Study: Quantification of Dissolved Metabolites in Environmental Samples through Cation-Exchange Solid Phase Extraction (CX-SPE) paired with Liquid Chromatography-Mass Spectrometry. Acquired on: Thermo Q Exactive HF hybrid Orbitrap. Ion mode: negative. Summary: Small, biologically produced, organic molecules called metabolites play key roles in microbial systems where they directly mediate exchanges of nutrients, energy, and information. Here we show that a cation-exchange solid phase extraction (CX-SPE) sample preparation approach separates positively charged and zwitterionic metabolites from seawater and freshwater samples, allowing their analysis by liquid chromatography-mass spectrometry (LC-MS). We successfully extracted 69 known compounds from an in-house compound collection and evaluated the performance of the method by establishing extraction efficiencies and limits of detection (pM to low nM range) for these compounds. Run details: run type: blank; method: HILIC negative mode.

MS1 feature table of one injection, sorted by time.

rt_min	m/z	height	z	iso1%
16.25	151.070	3.6e4	-	-
16.26	134.894	2.4e5	-	-
16.26	61.115	1.1e5	-	-
16.26	161.008	6.6e4	-	-
16.26	61.027	6.5e4	-	-
16.26	212.019	6.4e4	-	-
16.26	273.883	4.4e4	-	-
16.31	101.023	8.5e4	-	-
16.35	272.019	4.9e4	-	-
16.38	122.054	3.9e4	-	-
16.48	136.942	9.3e4	-	-
16.49	110.939	7.1e4	-	-
16.51	182.057	4.5e4	-	-
16.51	61.004	4.3e4	-	-
16.51	148.062	3.9e4	-	-
16.53	227.105	5.0e4	-	-
16.54	61.115	1.3e5	-	-
16.54	212.017	7.1e4	-	-
16.56	110.071	4.1e4	-	-
16.56	119.043	4.0e4	-	-
16.56	135.035	3.9e4	-	-
16.56	218.105	3.8e4	-	-
16.58	96.976	3.2e5	-	-
16.58	123.038	3.9e4	-	-
16.59	119.024	1.7e5	-	-
16.59	108.039	9.7e4	-	-
16.59	174.078	9.0e4	-	-
16.59	199.062	8.7e4	-	-
16.59	239.105	7.6e4	-	-
16.59	159.030	6.2e4	-	-
16.59	230.068	5.2e4	-	-
16.59	220.084	5.1e4	-	-
16.59	173.035	4.6e4	-	-
16.59	182.047	4.3e4	-	-
16.59	244.084	4.2e4	-	-
16.59	186.067	3.7e4	-	-
16.59	123.067	3.7e4	-	-
16.59	215.068	3.6e4	-	-
16.59	187.081	3.5e4	-	-
16.61	61.005	5.6e4	-	-
